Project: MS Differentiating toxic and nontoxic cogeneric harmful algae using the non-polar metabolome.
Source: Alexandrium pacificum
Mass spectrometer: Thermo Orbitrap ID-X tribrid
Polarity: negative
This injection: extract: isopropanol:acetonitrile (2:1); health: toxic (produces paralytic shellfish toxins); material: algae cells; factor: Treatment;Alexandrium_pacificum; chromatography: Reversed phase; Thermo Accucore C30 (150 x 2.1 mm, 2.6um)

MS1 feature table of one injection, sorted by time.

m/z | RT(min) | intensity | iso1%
680.482 | 2.16 | 3.0e5 | -
767.495 | 2.16 | 3.0e5 | -
463.343 | 2.16 | 2.8e5 | -
695.438 | 2.16 | 2.5e5 | -
705.404 | 2.16 | 2.5e5 | -
668.446 | 2.16 | 2.5e5 | -
749.521 | 2.16 | 2.3e5 | -
823.558 | 2.16 | 2.2e5 | -
773.415 | 2.16 | 2.0e5 | -
797.506 | 2.16 | 1.9e5 | -
619.457 | 2.16 | 1.9e5 | -
621.437 | 2.17 | 5.2e5 | 49
641.427 | 2.17 | 4.8e5 | -
501.267 | 2.17 | 3.4e5 | -
751.500 | 2.17 | 3.4e5 | -
505.354 | 2.17 | 2.7e5 | -
753.479 | 2.17 | 2.5e5 | -
591.426 | 2.17 | 2.5e5 | -
797.542 | 2.17 | 2.3e5 | -
543.428 | 2.17 | 2.3e5 | -
728.504 | 2.17 | 2.1e5 | -
877.462 | 2.17 | 2.0e5 | -
754.519 | 2.17 | 1.9e5 | -
861.468 | 2.18 | 8.7e5 | 49
755.420 | 2.18 | 7.4e5 | 46
395.263 | 2.18 | 5.9e5 | -
759.445 | 2.18 | 4.7e5 | -
564.344 | 2.18 | 3.3e5 | -
491.375 | 2.18 | 3.0e5 | -
738.524 | 2.18 | 2.7e5 | -
769.547 | 2.18 | 1.9e5 | -
499.401 | 2.19 | 8.2e5 | -
355.321 | 2.19 | 7.1e5 | -
879.478 | 2.19 | 4.6e5 | 57
471.406 | 2.19 | 3.0e5 | -
539.233 | 2.19 | 3.7e5 | -
1726.068 | 2.19 | 3.5e5 | 111
961.517 | 2.19 | 3.2e5 | -
413.339 | 2.19 | 3.1e5 | -
918.990 | 2.19 | 2.5e5 | -
560.380 | 2.19 | 2.4e5 | -
401.143 | 2.20 | 6.4e5 | -
767.425 | 2.20 | 6.3e5 | 42
301.217 | 2.20 | 5.5e5 | -
503.315 | 2.20 | 4.4e5 | -
174.829 | 2.20 | 3.8e5 | -
847.452 | 2.20 | 3.6e5 | -
344.080 | 2.20 | 3.2e5 | -
909.408 | 2.20 | 3.0e5 | -
487.320 | 2.20 | 1.7e5 | -
726.375 | 2.21 | 5.2e5 | 84
489.278 | 2.21 | 4.0e5 | -
533.317 | 2.21 | 4.0e5 | -
777.456 | 2.21 | 2.4e5 | -
176.826 | 2.21 | 1.5e5 | -
703.338 | 2.22 | 6.0e5 | 46
483.300 | 2.22 | 5.1e5 | -
881.449 | 2.22 | 5.1e5 | 63
795.457 | 2.22 | 3.1e5 | -
527.327 | 2.22 | 2.8e5 | -
1415.785 | 2.22 | 2.4e5 | 78
816.512 | 2.23 | 4.7e5 | 46
172.832 | 2.23 | 4.4e5 | -
231.932 | 2.23 | 3.8e5 | -
427.379 | 2.23 | 2.9e5 | -
552.332 | 2.23 | 2.9e5 | -
1711.112 | 2.23 | 2.8e5 | -
667.361 | 2.23 | 2.2e5 | -
710.448 | 2.23 | 2.1e5 | -
708.888 | 2.24 | 4.6e5 | 68
907.510 | 2.24 | 3.7e5 | -
1756.115 | 2.24 | 3.6e5 | 118
711.231 | 2.24 | 3.6e5 | -
404.302 | 2.24 | 2.9e5 | -
785.461 | 2.24 | 1.8e5 | -
718.379 | 2.24 | 1.4e5 | -
658.372 | 2.25 | 6.2e5 | -
685.398 | 2.25 | 5.3e5 | -
781.436 | 2.25 | 5.0e5 | 55
503.352 | 2.25 | 3.6e5 | -
797.473 | 2.25 | 3.2e5 | -
853.477 | 2.25 | 3.2e5 | 70
699.195 | 2.25 | 2.6e5 | -
926.601 | 2.25 | 2.5e5 | -
789.381 | 2.25 | 2.4e5 | -
156.981 | 2.25 | 2.1e5 | -
912.935 | 2.26 | 9.4e5 | -
825.443 | 2.26 | 7.9e5 | 41
482.349 | 2.26 | 4.0e5 | -
277.218 | 2.26 | 3.8e5 | -
882.574 | 2.26 | 3.4e5 | 66
567.299 | 2.26 | 3.1e5 | -
367.321 | 2.26 | 3.1e5 | -
571.457 | 2.26 | 2.8e5 | -
557.442 | 2.26 | 2.5e5 | -
571.385 | 2.26 | 1.7e5 | -
628.451 | 2.26 | 1.7e5 | -
420.289 | 2.27 | 8.6e5 | -
544.296 | 2.27 | 5.6e5 | -
720.490 | 2.27 | 5.3e5 | -
547.332 | 2.27 | 5.1e5 | -
384.312 | 2.27 | 5.0e5 | -
625.341 | 2.27 | 2.8e5 | -
435.348 | 2.27 | 2.6e5 | -
701.427 | 2.27 | 2.1e5 | -
719.438 | 2.27 | 1.7e5 | -
627.357 | 2.27 | 1.7e5 | -
643.479 | 2.27 | 1.4e5 | -
667.409 | 2.28 | 9.8e5 | 65
629.322 | 2.28 | 8.8e5 | 35
784.522 | 2.28 | 7.4e5 | 45
723.417 | 2.28 | 3.7e5 | -
422.286 | 2.28 | 3.2e5 | -
344.288 | 2.28 | 3.1e5 | -
325.275 | 2.28 | 2.5e5 | -
684.514 | 2.28 | 2.1e5 | -
1565.963 | 2.28 | 1.7e5 | -
505.391 | 2.28 | 1.5e5 | -
1335.828 | 2.29 | 4.1e5 | 59
839.564 | 2.29 | 2.3e5 | -
769.454 | 2.30 | 1.9e5 | -
1017.543 | 2.30 | 8.3e5 | 74
409.263 | 2.30 | 5.5e5 | -
596.380 | 2.30 | 3.5e5 | -
809.542 | 2.30 | 2.0e5 | -
837.610 | 2.30 | 1.9e5 | -
449.364 | 2.31 | 9.8e5 | 42
643.421 | 2.31 | 6.0e5 | 58
425.306 | 2.31 | 4.8e5 | -
593.346 | 2.31 | 4.8e5 | -
447.297 | 2.31 | 4.5e5 | -
524.360 | 2.31 | 4.2e5 | -
897.533 | 2.31 | 3.4e5 | -
825.574 | 2.31 | 3.1e5 | -
721.491 | 2.31 | 2.8e5 | -
708.514 | 2.31 | 2.7e5 | -
755.420 | 2.31 | 2.6e5 | -
651.411 | 2.31 | 2.5e5 | -
797.579 | 2.31 | 2.4e5 | -
989.549 | 2.31 | 2.4e5 | -
550.421 | 2.31 | 2.3e5 | -
647.489 | 2.31 | 2.3e5 | -
727.537 | 2.31 | 2.3e5 | -
837.574 | 2.31 | 2.2e5 | -
600.456 | 2.31 | 2.2e5 | -
373.296 | 2.31 | 2.1e5 | -
697.453 | 2.31 | 2.1e5 | -
664.487 | 2.31 | 2.0e5 | -
839.589 | 2.31 | 2.0e5 | -
564.434 | 2.31 | 1.9e5 | -
752.540 | 2.31 | 1.9e5 | -
669.531 | 2.31 | 1.8e5 | -
811.594 | 2.31 | 1.7e5 | -
752.446 | 2.31 | 1.6e5 | -
705.531 | 2.31 | 1.6e5 | -
861.468 | 2.32 | 9.6e5 | 53
808.455 | 2.32 | 8.0e5 | -
962.932 | 2.32 | 6.3e5 | -
657.336 | 2.32 | 5.3e5 | -
791.396 | 2.32 | 3.4e5 | -
797.542 | 2.32 | 2.2e5 | -
449.312 | 2.32 | 1.8e5 | -
656.333 | 2.33 | 6.6e5 | -
383.353 | 2.33 | 6.4e5 | -
619.361 | 2.33 | 4.9e5 | -
777.446 | 2.33 | 4.7e5 | -
437.258 | 2.33 | 4.6e5 | -
453.290 | 2.33 | 4.2e5 | -
733.392 | 2.33 | 4.0e5 | 69
1025.489 | 2.33 | 3.7e5 | -
591.357 | 2.33 | 3.1e5 | -
743.438 | 2.33 | 2.9e5 | -
811.558 | 2.33 | 2.7e5 | -
517.367 | 2.33 | 1.9e5 | -
726.524 | 2.33 | 1.4e5 | -
170.833 | 2.34 | 8.4e5 | -
168.836 | 2.34 | 5.9e5 | -
172.830 | 2.34 | 5.1e5 | -
887.483 | 2.34 | 4.9e5 | 86
877.499 | 2.34 | 4.8e5 | -
757.435 | 2.34 | 4.3e5 | -
817.412 | 2.34 | 3.6e5 | 50
779.462 | 2.34 | 3.3e5 | -
531.383 | 2.34 | 2.4e5 | -
411.359 | 2.34 | 2.3e5 | -
755.474 | 2.34 | 1.9e5 | -
655.388 | 2.35 | 3.0e5 | -
415.307 | 2.35 | 1.8e5 | -
777.458 | 2.36 | 1.6e5 | -
871.486 | 2.37 | 8.4e5 | 46
377.268 | 2.38 | 5.3e5 | -
913.561 | 2.38 | 3.6e5 | -
851.589 | 2.38 | 2.3e5 | -
497.349 | 2.39 | 5.8e5 | -
641.499 | 2.39 | 5.3e5 | -
795.563 | 2.39 | 5.0e5 | -
869.473 | 2.39 | 4.9e5 | -
899.549 | 2.39 | 3.9e5 | -
890.564 | 2.39 | 3.8e5 | -
429.286 | 2.40 | 9.9e5 | -
